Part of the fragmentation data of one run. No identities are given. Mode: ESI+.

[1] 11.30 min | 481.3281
ions = [(145.0058, 12), (154.1379, 13), (158.9653, 12), (193.0509, 11), (206.1237, 12), (232.1362, 14), (257.2754, 14), (350.0026, 13), (359.1410, 11), (360.2089, 10), (371.1750, 12), (404.2154, 10), (441.3008, 100), (442.3013, 21), (478.7705, 12), (479.2103, 17), (479.2524, 20), (479.4133, 17)]

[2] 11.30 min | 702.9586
ions = [(135.0796, 10), (158.9642, 40), (226.9512, 100), (227.9532, 13), (284.1761, 11), (362.9283, 23), (376.1600, 10), (426.2591, 10), (430.9163, 100), (459.3230, 10), (566.8841, 27), (589.3680, 14), (620.4054, 12), (622.9803, 10), (699.3854, 10), (699.9630, 10), (700.5147, 11), (701.3950, 13)]

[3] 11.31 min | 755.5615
ions = [(134.9986, 25), (158.9622, 98), (168.1847, 25), (188.0655, 24), (217.0434, 24), (226.9505, 100), (227.9503, 25), (235.0558, 25), (243.9429, 27), (253.0828, 26), (270.9859, 26), (430.9151, 28), (536.3340, 29), (579.3757, 25), (647.4468, 29), (685.4429, 27), (688.4659, 29), (711.4018, 31)]

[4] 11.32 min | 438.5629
ions = [(127.1513, 55), (129.9967, 43), (140.8854, 48), (184.0054, 47), (210.1167, 45), (232.9889, 55), (241.2679, 58), (242.8467, 43), (250.1884, 48), (300.9749, 100), (322.8756, 44), (341.6621, 43), (371.1694, 59), (393.2336, 51), (393.2730, 53), (402.2376, 45), (435.2288, 46), (436.5041, 45)]

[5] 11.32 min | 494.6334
ions = [(128.1405, 24), (133.0865, 21), (149.0237, 24), (156.0733, 20), (158.9625, 80), (226.9535, 100), (242.2834, 29), (255.1224, 20), (297.1788, 20), (362.9294, 43), (381.8046, 24), (430.9151, 45), (455.1278, 27), (455.3122, 86), (491.2904, 26), (491.4203, 23), (492.2926, 28), (492.7813, 21)]

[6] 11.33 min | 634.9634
ions = [(158.9631, 17), (226.9499, 92), (283.2611, 14), (289.8326, 12), (294.9423, 18), (294.9738, 9), (362.9250, 100), (430.9164, 47), (461.2013, 10), (498.8911, 32), (506.8213, 10), (507.3008, 10), (551.3078, 10), (553.3139, 11), (569.3135, 11), (632.4843, 12), (633.3561, 13), (633.4349, 16)]

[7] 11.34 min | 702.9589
ions = [(116.0533, 9), (129.9852, 15), (158.9655, 59), (226.9510, 100), (252.8786, 9), (257.1018, 10), (265.9747, 10), (294.9348, 19), (294.9601, 10), (337.1276, 9), (362.9265, 52), (385.2409, 9), (430.9126, 64), (498.8986, 20), (564.9211, 10), (566.8869, 19), (640.2679, 9), (699.5316, 13)]

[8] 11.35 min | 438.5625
ions = [(93.1115, 90), (146.1103, 100), (183.9921, 80), (229.1027, 94), (233.9804, 72), (242.2829, 80), (254.8749, 74), (300.9637, 76), (315.1566, 84), (319.1790, 76), (357.1494, 92), (367.1269, 84), (371.1657, 90), (373.1486, 80), (389.1765, 88), (408.2707, 76), (419.0355, 88), (436.2262, 78)]

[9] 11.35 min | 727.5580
ions = [(125.0489, 29), (252.8784, 32), (265.9653, 32), (294.9456, 33), (299.2133, 28), (305.1072, 28), (305.1655, 31), (310.2729, 31), (318.8769, 30), (339.1258, 28), (347.3019, 33), (501.3003, 30), (524.8305, 32), (661.7484, 30), (685.4327, 88), (686.4390, 100), (724.4688, 43), (725.1240, 37)]

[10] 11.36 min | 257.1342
ions = [(185.1140, 66), (213.1419, 61), (239.1526, 93), (241.1724, 51), (255.1227, 63), (255.1545, 60), (255.1926, 100)]

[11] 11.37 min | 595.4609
ions = [(184.8900, 64), (226.9547, 100), (268.3099, 40), (362.9301, 92), (458.9394, 45), (461.1501, 41), (525.2878, 81), (526.2945, 54), (568.7918, 40), (581.1781, 46), (592.3432, 48), (592.6461, 45), (593.1840, 43), (593.3293, 49), (593.3719, 59), (593.5087, 55), (593.5460, 58), (595.4542, 73)]

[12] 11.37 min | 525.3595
ions = [(135.0773, 10), (184.8878, 13), (226.9520, 13), (311.1318, 10), (317.1130, 10), (320.8593, 28), (331.1661, 10), (388.8463, 15), (397.4234, 11), (398.3799, 11), (439.1397, 10), (456.3117, 13), (465.5533, 11), (481.3452, 12), (519.8048, 10), (522.5121, 10), (522.5966, 100), (523.5974, 49)]

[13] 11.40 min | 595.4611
ions = [(158.9621, 41), (184.8892, 25), (225.1263, 26), (226.9525, 52), (243.1540, 26), (252.8755, 29), (254.2747, 25), (282.3211, 44), (320.8640, 23), (363.3354, 24), (409.3849, 25), (415.9453, 24), (437.2448, 30), (516.4625, 24), (525.2878, 100), (560.7108, 30), (592.3889, 23), (593.4072, 34)]

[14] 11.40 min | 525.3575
ions = [(116.0534, 21), (186.8968, 18), (226.9538, 19), (250.8878, 16), (320.8591, 25), (321.8612, 16), (388.8525, 24), (391.1965, 18), (455.3489, 17), (479.2586, 17), (481.2951, 18), (483.3493, 18), (484.3776, 20), (490.8145, 18), (498.7905, 21), (522.5978, 100), (523.3534, 31), (523.5988, 92)]

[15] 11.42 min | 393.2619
ions = [(107.9597, 45), (122.0938, 47), (150.0281, 49), (158.9649, 53), (204.0895, 53), (226.9502, 100), (227.9508, 43), (230.0436, 56), (322.9765, 51), (333.1651, 50), (342.2075, 68), (362.1914, 64), (368.2185, 72), (377.3234, 52), (390.3515, 47), (391.1979, 61), (391.2703, 66)]

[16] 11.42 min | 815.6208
ions = [(150.1280, 41), (151.9695, 43), (168.8283, 44), (226.9523, 100), (233.0411, 45), (241.0923, 53), (243.9432, 48), (337.1503, 56), (356.0226, 45), (362.9309, 43), (391.2759, 53), (456.3098, 41), (495.4329, 42), (512.7890, 43), (630.9537, 43), (758.8963, 43), (813.5590, 58), (813.7255, 45)]

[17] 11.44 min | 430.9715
ions = [(90.9773, 5), (133.0846, 5), (158.9616, 21), (177.1210, 6), (222.9732, 5), (226.9514, 100), (227.9538, 15), (252.8746, 5), (259.0729, 5), (311.2927, 7), (320.8523, 5), (364.1785, 5), (416.2545, 7), (421.4385, 5), (428.2644, 5), (429.1737, 9), (429.2576, 7), (429.3151, 19)]

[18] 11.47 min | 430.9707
ions = [(152.0727, 6), (158.9642, 23), (160.9691, 5), (176.9703, 5), (207.1427, 6), (221.1409, 5), (226.9528, 100), (291.8935, 6), (311.3021, 5), (345.1736, 5), (393.3177, 6), (415.2546, 5), (428.2470, 9), (428.3871, 5), (429.2430, 6), (429.2914, 14), (429.3204, 18), (429.3585, 6)]

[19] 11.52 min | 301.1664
ions = [(108.0840, 98), (134.0898, 87), (184.8830, 62), (190.1212, 94), (204.2089, 77), (232.9777, 87), (235.1696, 94), (240.2314, 77), (240.2654, 77), (252.8750, 81), (259.0925, 75), (279.0583, 73), (299.1147, 73), (299.1538, 94), (299.1893, 100), (299.2210, 83)]

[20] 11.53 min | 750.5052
ions = [(226.9506, 13), (305.2227, 5), (362.9254, 6), (383.1855, 6), (488.8784, 6), (640.9152, 6), (684.4262, 7), (693.3403, 10), (695.3632, 6), (696.3622, 7), (709.3813, 100), (710.3824, 58), (711.3782, 52), (712.3802, 34), (713.3831, 9), (747.5547, 11), (747.8371, 7), (747.8813, 6)]

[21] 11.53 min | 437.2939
ions = [(104.1058, 43), (194.8307, 40), (214.2553, 31), (216.9211, 44), (253.8727, 32), (253.9107, 39), (300.9626, 36), (301.1385, 36), (329.2401, 37), (362.9270, 34), (371.1627, 100), (421.4758, 42), (434.2898, 59), (435.2194, 58), (435.2773, 48), (435.3508, 47)]

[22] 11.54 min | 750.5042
ions = [(157.1846, 3), (158.9647, 5), (226.9503, 8), (283.2555, 4), (407.1427, 4), (619.4368, 4), (653.3672, 4), (683.4263, 7), (693.3298, 8), (695.3476, 5), (709.3782, 100), (710.3842, 50), (711.3824, 34), (712.3796, 22), (746.8542, 5), (747.8572, 10), (748.5350, 4), (748.5927, 6)]

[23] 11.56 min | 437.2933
ions = [(127.1117, 62), (138.0265, 68), (146.1062, 77), (184.8875, 66), (189.0144, 84), (217.0886, 82), (222.0657, 64), (232.9781, 68), (252.8721, 66), (265.1397, 66), (301.0970, 70), (320.8581, 100), (348.3575, 68), (371.2305, 70), (389.3510, 64), (403.9579, 77), (434.3642, 64), (434.7541, 86)]

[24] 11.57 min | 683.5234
ions = [(134.0993, 59), (151.1323, 54), (158.9612, 42), (197.2019, 56), (216.9186, 41), (222.9948, 42), (226.9546, 100), (243.1739, 52), (256.9666, 47), (311.2945, 53), (313.1304, 47), (315.1830, 52), (341.1163, 43), (379.9228, 42), (385.2276, 58), (446.3394, 50), (457.2683, 51), (680.4946, 63)]

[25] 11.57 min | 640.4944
ions = [(149.0528, 37), (171.0649, 43), (257.0727, 36), (257.9860, 43), (265.9656, 50), (283.2580, 57), (297.1360, 43), (303.1515, 37), (311.2965, 36), (362.9164, 45), (440.9580, 50), (569.3088, 100), (574.9764, 37), (623.3318, 38), (637.3905, 53), (637.4505, 79), (638.2264, 41), (638.3961, 62)]

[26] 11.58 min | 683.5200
ions = [(107.9665, 53), (117.0920, 57), (125.1076, 52), (134.9651, 50), (158.9607, 99), (226.9519, 100), (311.2875, 58), (412.8940, 43), (419.3193, 45), (483.3350, 45), (499.9012, 49), (507.3541, 46), (597.3367, 60), (613.3361, 77), (620.9061, 48), (680.5842, 45), (681.4822, 60), (681.5553, 48)]

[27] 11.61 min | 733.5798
ions = [(158.9618, 38), (226.9521, 100), (233.1546, 26), (252.0885, 31), (279.0842, 28), (347.2249, 27), (362.9289, 40), (363.9600, 25), (430.9176, 72), (454.5242, 26), (561.3370, 33), (562.3474, 34), (619.4132, 33), (621.3553, 52), (622.3582, 55), (673.4663, 38), (730.5056, 34), (731.4212, 36)]

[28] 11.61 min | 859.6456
ions = [(129.9884, 40), (133.0852, 40), (158.9664, 63), (200.9558, 58), (226.9514, 100), (271.1255, 36), (283.2464, 40), (294.9411, 46), (299.1703, 45), (315.0174, 39), (383.0090, 45), (424.2679, 37), (566.8946, 46), (583.8914, 43), (626.8399, 45), (651.8711, 41), (719.8622, 52), (738.8724, 38)]

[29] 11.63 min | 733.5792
ions = [(158.9653, 49), (207.1002, 38), (217.0922, 44), (226.9499, 87), (235.0963, 53), (251.0932, 72), (261.0770, 43), (279.0872, 99), (297.0997, 41), (362.9129, 39), (430.9161, 99), (561.3380, 62), (622.3489, 46), (622.3654, 39), (673.4631, 100), (674.4697, 81), (730.5259, 57), (731.5145, 49)]

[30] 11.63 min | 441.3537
ions = [(126.9705, 13), (186.1859, 17), (206.9086, 19), (212.1246, 14), (216.9247, 14), (243.1182, 15), (302.1443, 17), (349.3984, 14), (371.1609, 29), (372.1675, 16), (397.9657, 13), (404.2622, 16), (409.1136, 15), (438.2438, 31), (438.5018, 100), (439.2365, 17), (439.2793, 15), (439.5116, 29)]

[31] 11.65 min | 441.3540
ions = [(137.1095, 29), (151.9703, 38), (167.0730, 32), (184.8986, 39), (189.0232, 35), (234.9935, 32), (268.2956, 27), (275.1111, 30), (304.9805, 27), (371.1625, 100), (372.1676, 32), (395.2079, 27), (438.2322, 74), (438.5015, 92), (439.2414, 51), (439.3243, 33), (439.5027, 78)]

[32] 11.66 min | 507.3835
ions = [(111.0419, 43), (142.0627, 43), (233.9818, 47), (282.7578, 44), (393.8049, 41), (407.2486, 43), (437.2320, 100), (438.2343, 37), (439.1971, 41), (441.2984, 77), (460.3676, 37), (465.3377, 39), (465.4966, 40), (469.3354, 44), (504.2749, 42), (504.5103, 43), (505.3015, 95), (505.5358, 62)]

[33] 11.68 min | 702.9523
ions = [(158.9627, 37), (226.9514, 100), (227.0065, 12), (227.9611, 11), (263.1608, 11), (345.1588, 15), (362.9238, 41), (387.2498, 14), (430.9139, 83), (479.2595, 21), (498.8940, 11), (522.9526, 11), (533.3467, 12), (566.8885, 29), (591.3859, 13), (633.4338, 12), (699.4847, 18), (701.4100, 32)]

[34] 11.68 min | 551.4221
ions = [(147.0000, 38), (254.2953, 66), (275.1242, 45), (294.9376, 40), (296.3269, 38), (298.3508, 41), (303.1345, 40), (401.3032, 50), (425.2316, 40), (426.2252, 42), (465.5179, 49), (481.2572, 100), (482.2587, 57), (516.2804, 47), (523.7947, 40), (548.4093, 38), (549.3567, 65), (549.4225, 38)]

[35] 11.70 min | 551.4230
ions = [(130.1609, 28), (135.0026, 28), (141.1227, 28), (156.0671, 26), (180.0994, 31), (197.9714, 27), (209.0323, 26), (213.0474, 29), (226.2518, 30), (245.9531, 27), (296.3241, 27), (299.3461, 27), (322.7423, 29), (465.5139, 27), (481.2623, 100), (482.5609, 31), (549.3027, 43), (549.3386, 40)]

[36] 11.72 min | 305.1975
ions = [(117.9137, 29), (173.9242, 30), (223.1676, 28), (274.1582, 45), (288.2753, 26), (303.1138, 35), (303.1385, 100), (303.1831, 26)]

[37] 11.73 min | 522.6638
ions = [(127.1523, 52), (133.0830, 42), (237.0110, 42), (237.1520, 56), (246.1217, 39), (330.8449, 40), (381.0296, 40), (455.3120, 61), (457.3157, 39), (464.5141, 67), (486.3098, 50), (505.3078, 47), (519.3413, 40), (519.4011, 100), (519.5510, 61), (519.8196, 42), (520.4033, 49), (520.5661, 71)]

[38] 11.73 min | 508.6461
ions = [(149.0142, 47), (162.0978, 46), (213.1055, 45), (243.1233, 65), (371.1550, 79), (372.2022, 51), (399.1776, 43), (441.2979, 100), (451.8003, 44), (463.1127, 51), (466.3815, 46), (467.1682, 46), (469.3358, 82), (471.7209, 52), (487.8249, 45), (505.3387, 47), (506.4572, 44), (506.5610, 44)]

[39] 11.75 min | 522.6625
ions = [(122.0967, 36), (137.1211, 38), (158.9678, 38), (177.1099, 58), (181.0256, 41), (184.8810, 40), (216.9307, 50), (246.9965, 36), (254.2876, 74), (270.2711, 39), (317.2323, 42), (456.3207, 52), (482.3511, 37), (488.3260, 40), (519.5737, 85), (520.3261, 37), (520.4011, 67), (520.5764, 100)]

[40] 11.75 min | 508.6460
ions = [(122.0945, 55), (129.9884, 63), (155.0669, 52), (167.0087, 70), (199.0998, 68), (205.0098, 70), (227.0637, 62), (256.2985, 70), (271.2698, 57), (302.2034, 55), (371.1660, 70), (437.2326, 70), (439.2826, 63), (441.2982, 74), (442.3094, 100), (470.3347, 66), (498.1143, 54), (506.2847, 74)]

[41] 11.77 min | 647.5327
ions = [(107.9642, 30), (158.9610, 26), (193.0462, 28), (211.0587, 39), (226.9521, 42), (229.0700, 25), (333.1445, 19), (342.8790, 17), (353.2360, 16), (363.1768, 17), (423.1991, 41), (475.3004, 51), (509.1700, 37), (535.3227, 100), (536.3262, 45), (644.5997, 22), (645.3812, 19), (645.4848, 19)]

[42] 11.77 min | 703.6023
ions = [(158.9629, 30), (226.9527, 100), (265.9587, 9), (294.9417, 11), (345.1579, 29), (362.9272, 26), (401.2249, 10), (430.9146, 87), (479.2607, 13), (498.9053, 16), (566.8857, 10), (566.9459, 14), (591.3865, 39), (592.3914, 22), (634.8691, 15), (663.4587, 10), (701.3890, 10), (701.4725, 11)]

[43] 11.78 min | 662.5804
ions = [(158.9642, 41), (221.1120, 68), (226.9537, 100), (295.2149, 41), (309.2132, 34), (321.2385, 41), (337.1568, 36), (362.9193, 56), (402.1962, 49), (438.2472, 40), (450.2830, 37), (550.3670, 69), (595.9385, 36), (628.3696, 37), (629.3726, 36), (629.4075, 35), (659.3399, 35), (659.4606, 43)]

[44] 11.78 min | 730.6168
ions = [(189.0889, 29), (216.9216, 27), (226.9508, 42), (233.0808, 45), (251.0890, 30), (279.0886, 97), (294.1360, 47), (297.0961, 29), (391.2812, 34), (477.3204, 35), (478.3214, 35), (498.1933, 22), (507.9898, 23), (616.3821, 32), (727.4595, 83), (727.5433, 24), (728.0173, 32), (728.4600, 100)]

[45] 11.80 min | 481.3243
ions = [(108.0779, 22), (131.8917, 30), (150.0261, 19), (158.9611, 18), (181.1189, 17), (205.0777, 23), (256.2660, 20), (265.2627, 25), (265.9664, 19), (315.1617, 19), (318.1679, 19), (346.1436, 20), (413.2569, 19), (438.4593, 24), (441.2972, 100), (442.2964, 42), (475.3006, 19), (478.3335, 19)]

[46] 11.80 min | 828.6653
ions = [(122.0954, 51), (167.0649, 37), (185.1364, 36), (226.9540, 100), (265.9680, 66), (288.1530, 58), (294.9370, 45), (334.1572, 46), (339.0099, 38), (351.1597, 38), (362.2796, 37), (374.1589, 60), (455.3468, 38), (709.3837, 49), (712.4675, 42), (717.4796, 37), (768.5348, 88), (773.5125, 42)]

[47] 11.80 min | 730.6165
ions = [(158.9637, 43), (207.0701, 21), (226.9504, 22), (233.0857, 22), (261.0696, 21), (279.0842, 66), (294.1338, 64), (320.8653, 24), (391.2850, 28), (449.2158, 27), (477.3204, 21), (561.3333, 31), (621.3638, 25), (686.4410, 32), (727.4568, 100), (728.0229, 31), (728.4592, 64), (728.5331, 31)]

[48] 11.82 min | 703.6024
ions = [(129.9859, 13), (158.9637, 65), (226.9507, 95), (265.9678, 12), (294.9374, 14), (345.1644, 18), (362.9254, 57), (387.2494, 15), (430.9144, 100), (479.2600, 25), (498.8996, 38), (566.8887, 32), (567.8824, 13), (591.3869, 55), (592.3906, 17), (593.4024, 13), (699.5779, 12), (701.3878, 14)]

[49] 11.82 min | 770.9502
ions = [(156.9879, 8), (158.9625, 19), (164.1331, 9), (226.9519, 100), (278.9757, 8), (360.9933, 9), (362.9269, 30), (430.9127, 36), (498.8991, 54), (499.9402, 9), (504.9491, 8), (566.8816, 19), (634.8718, 18), (674.9001, 8), (702.8522, 12), (703.5096, 11), (728.7863, 9), (768.5302, 9)]

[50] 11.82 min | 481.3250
ions = [(114.9164, 24), (123.0923, 20), (127.1498, 20), (173.0773, 19), (194.2039, 25), (243.9403, 21), (254.1618, 26), (259.9681, 23), (293.0955, 26), (313.2008, 22), (367.2735, 23), (433.3612, 20), (434.3517, 24), (441.2968, 100), (442.2982, 31), (478.2380, 22), (478.7908, 19), (479.2350, 24)]

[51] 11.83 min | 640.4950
ions = [(137.9213, 37), (150.1261, 70), (158.9654, 36), (160.9822, 48), (163.0718, 34), (181.0547, 57), (207.0641, 100), (235.0602, 39), (235.1395, 40), (242.9275, 38), (253.0685, 59), (283.2621, 54), (309.1411, 39), (375.1980, 41), (383.2024, 58), (439.2701, 34), (638.5996, 96), (638.6692, 51)]

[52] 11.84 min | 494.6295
ions = [(134.0669, 9), (155.1483, 10), (156.9878, 12), (158.9633, 19), (226.9523, 100), (242.2785, 14), (270.3161, 20), (271.3197, 10), (276.1577, 9), (290.9599, 9), (362.2379, 10), (362.9249, 23), (425.6864, 10), (447.9422, 8), (449.3799, 12), (455.3068, 12), (463.7718, 9), (492.5157, 11)]

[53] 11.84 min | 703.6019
ions = [(158.9638, 27), (226.9524, 95), (228.9578, 13), (289.1025, 14), (345.1664, 21), (349.1264, 15), (362.9274, 38), (363.9289, 13), (430.9115, 100), (431.9141, 14), (479.2655, 28), (498.8965, 15), (566.8826, 41), (591.3848, 57), (592.3921, 24), (634.8774, 21), (663.4579, 16), (699.4142, 17)]

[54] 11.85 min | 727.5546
ions = [(232.1223, 40), (252.8767, 36), (263.1566, 30), (268.0933, 32), (309.1430, 32), (391.2859, 62), (428.2767, 33), (475.2398, 32), (488.2544, 36), (576.3939, 40), (593.8414, 40), (596.0643, 35), (685.4336, 100), (686.4330, 97), (702.8759, 33), (724.7089, 32), (725.4303, 70), (725.6443, 33)]

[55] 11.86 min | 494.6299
ions = [(123.0902, 11), (172.1102, 8), (226.9526, 100), (232.1257, 9), (243.2920, 8), (270.3168, 11), (290.9582, 8), (362.9271, 34), (392.2425, 8), (430.9121, 9), (437.2395, 13), (455.1394, 9), (455.3140, 21), (456.3103, 12), (463.9177, 9), (491.3068, 11), (492.2965, 15), (492.7909, 11)]

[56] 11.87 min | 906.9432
ions = [(226.9527, 100), (228.9503, 18), (301.2146, 12), (342.1869, 12), (362.9324, 34), (430.9187, 44), (469.9301, 13), (498.9021, 27), (566.8913, 12), (611.4417, 11), (634.8682, 17), (635.8709, 24), (647.0977, 12), (702.8671, 18), (770.8461, 19), (837.6457, 16), (903.5634, 37), (904.5701, 26)]

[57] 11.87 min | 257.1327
ions = [(71.9491, 93), (173.1143, 100), (255.1966, 87)]

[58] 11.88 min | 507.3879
ions = [(199.1769, 29), (215.0939, 31), (216.9217, 30), (226.2516, 30), (243.1244, 29), (243.9504, 30), (288.1534, 30), (304.9778, 31), (373.2122, 32), (421.2279, 39), (437.2401, 100), (439.1455, 35), (442.3039, 44), (504.5175, 51), (505.2961, 32), (505.3249, 42), (505.3573, 36), (505.5183, 65)]

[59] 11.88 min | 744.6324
ions = [(203.1591, 21), (205.0871, 24), (226.9557, 34), (251.0935, 56), (270.9779, 19), (340.1397, 21), (436.9104, 20), (463.2304, 20), (469.9253, 35), (575.3609, 18), (630.4046, 29), (632.4229, 22), (635.3735, 26), (676.6274, 27), (687.4743, 24), (709.3801, 100), (741.4493, 18), (742.5202, 76)]

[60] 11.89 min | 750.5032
ions = [(205.0836, 5), (223.0941, 4), (226.9514, 3), (251.0912, 17), (252.0952, 5), (269.1032, 4), (463.2296, 3), (575.3565, 3), (693.3484, 6), (695.3451, 4), (709.3811, 100), (710.3825, 43), (711.3801, 51), (712.3816, 27), (713.3818, 6), (747.4995, 28), (748.5043, 16), (750.4990, 4)]

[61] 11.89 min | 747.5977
ions = [(158.9628, 4), (205.0853, 6), (223.0976, 4), (242.9368, 4), (251.0904, 18), (252.0936, 6), (269.1015, 9), (463.2375, 5), (575.3575, 8), (635.3771, 5), (687.4817, 12), (693.3477, 5), (709.3785, 100), (710.3826, 31), (711.3787, 26), (712.3816, 8), (744.5396, 10), (745.5383, 5)]

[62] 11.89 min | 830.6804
ions = [(216.9256, 34), (226.9490, 47), (277.1096, 30), (278.1222, 30), (287.1497, 39), (314.1438, 36), (316.1517, 30), (334.1625, 52), (362.9268, 32), (598.4084, 35), (658.4314, 28), (710.5234, 45), (718.4340, 42), (770.5500, 35), (771.5536, 58), (773.5139, 31), (827.5620, 28), (828.5612, 100)]

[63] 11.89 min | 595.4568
ions = [(150.1274, 36), (158.9605, 55), (184.8847, 32), (226.9490, 100), (253.0812, 33), (270.9809, 33), (362.9200, 46), (456.8321, 37), (461.2596, 30), (481.2713, 35), (506.3674, 32), (507.5816, 34), (525.2873, 59), (550.5777, 34), (553.4517, 31), (554.4803, 36), (592.3958, 32), (593.4194, 32)]

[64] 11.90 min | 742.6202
ions = [(158.9637, 27), (187.0735, 19), (205.0860, 56), (223.1008, 28), (233.0800, 28), (251.0936, 100), (269.0994, 21), (339.1383, 24), (430.9110, 22), (463.2341, 22), (518.2781, 21), (553.3757, 23), (575.3548, 21), (630.3920, 30), (631.3970, 33), (632.4111, 31), (635.3773, 25), (687.4763, 18)]

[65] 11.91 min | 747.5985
ions = [(205.0852, 16), (226.9523, 6), (233.0785, 8), (251.0917, 37), (269.1005, 8), (463.2295, 8), (464.2331, 8), (575.3553, 12), (635.3726, 9), (687.4824, 10), (688.4852, 9), (693.3491, 7), (709.3784, 100), (710.3812, 34), (711.3762, 22), (712.3737, 7), (744.5402, 12), (745.5373, 9)]

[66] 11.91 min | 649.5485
ions = [(149.0569, 19), (167.0710, 12), (195.0632, 19), (213.0769, 46), (214.0792, 9), (226.9536, 20), (362.9253, 11), (365.1919, 11), (423.1966, 15), (425.2123, 13), (477.3139, 16), (535.3223, 26), (536.3311, 25), (537.3367, 9), (589.4390, 20), (590.4481, 13), (646.4873, 10), (647.4456, 100)]

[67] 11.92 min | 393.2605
ions = [(126.9523, 35), (149.0210, 40), (158.9627, 100), (191.1900, 28), (216.1102, 28), (226.9509, 47), (256.9543, 47), (310.1126, 31), (324.0831, 31), (349.1857, 32), (390.1872, 30), (390.2618, 30), (391.1379, 31), (391.1623, 35), (391.2159, 28), (391.2964, 63)]

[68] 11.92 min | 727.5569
ions = [(158.9610, 58), (165.0133, 39), (200.1324, 40), (226.9468, 64), (227.9603, 45), (252.8778, 43), (294.9478, 41), (401.2224, 41), (477.3252, 52), (498.8901, 61), (574.3698, 53), (666.5354, 41), (685.4313, 100), (685.5640, 39), (686.4344, 68), (700.7984, 42), (724.0068, 40), (725.0245, 43)]

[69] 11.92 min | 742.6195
ions = [(205.0875, 20), (223.0970, 32), (226.9506, 29), (233.0794, 17), (251.0914, 100), (265.9622, 15), (269.1018, 22), (460.2673, 18), (463.2267, 16), (469.9179, 29), (572.3959, 18), (575.3569, 30), (605.8972, 16), (630.3968, 36), (632.4045, 17), (635.3752, 17), (677.6262, 15), (687.4833, 34)]

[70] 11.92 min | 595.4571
ions = [(158.9700, 63), (176.1297, 46), (189.0837, 44), (226.9491, 100), (253.8823, 48), (294.9352, 85), (301.9846, 47), (395.1435, 48), (438.4872, 48), (456.8337, 54), (492.5504, 44), (506.5683, 58), (525.2875, 72), (527.3012, 53), (539.5948, 60), (553.4542, 71), (554.4496, 56), (555.4489, 53)]

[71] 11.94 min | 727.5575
ions = [(167.0652, 36), (174.9359, 36), (207.1372, 44), (210.0951, 42), (219.1077, 39), (223.0872, 66), (250.1482, 67), (267.1648, 38), (305.0325, 49), (320.8289, 37), (345.2342, 38), (450.3679, 45), (480.2467, 37), (524.8173, 47), (642.4092, 44), (657.3638, 39), (685.4314, 67), (686.4355, 100)]

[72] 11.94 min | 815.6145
ions = [(135.0066, 40), (226.9489, 100), (265.9658, 35), (272.9699, 35), (282.9536, 36), (293.1504, 40), (362.9269, 50), (402.9312, 40), (577.0497, 36), (605.8898, 35), (612.2935, 38), (636.3764, 35), (677.0521, 40), (747.5022, 84), (748.4976, 64), (749.5022, 64), (790.1982, 42), (813.4516, 49)]

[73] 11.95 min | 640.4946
ions = [(171.0703, 38), (179.0657, 38), (184.9229, 40), (226.9492, 50), (265.9720, 67), (279.1556, 43), (283.2643, 73), (284.9099, 36), (391.2856, 100), (402.4281, 36), (411.0762, 37), (498.8914, 37), (507.1496, 57), (569.3173, 74), (570.3154, 56), (600.3141, 40), (617.9194, 40), (638.6879, 42)]

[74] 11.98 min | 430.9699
ions = [(70.9668, 6), (149.0220, 5), (150.1288, 5), (158.9640, 20), (184.8932, 6), (221.1330, 5), (226.9514, 100), (226.9891, 6), (227.9570, 5), (228.9600, 5), (271.0830, 5), (294.9390, 17), (311.2950, 8), (318.8931, 6), (365.2596, 5), (367.2360, 6), (429.2760, 11), (429.3202, 9)]

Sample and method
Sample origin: Cyanobacteria
Instrument: maXis
Preparation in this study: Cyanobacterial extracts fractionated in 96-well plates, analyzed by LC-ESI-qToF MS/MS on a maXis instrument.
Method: LC-ESI-qToF MS/MS, maXis
Data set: Cyanobacteria
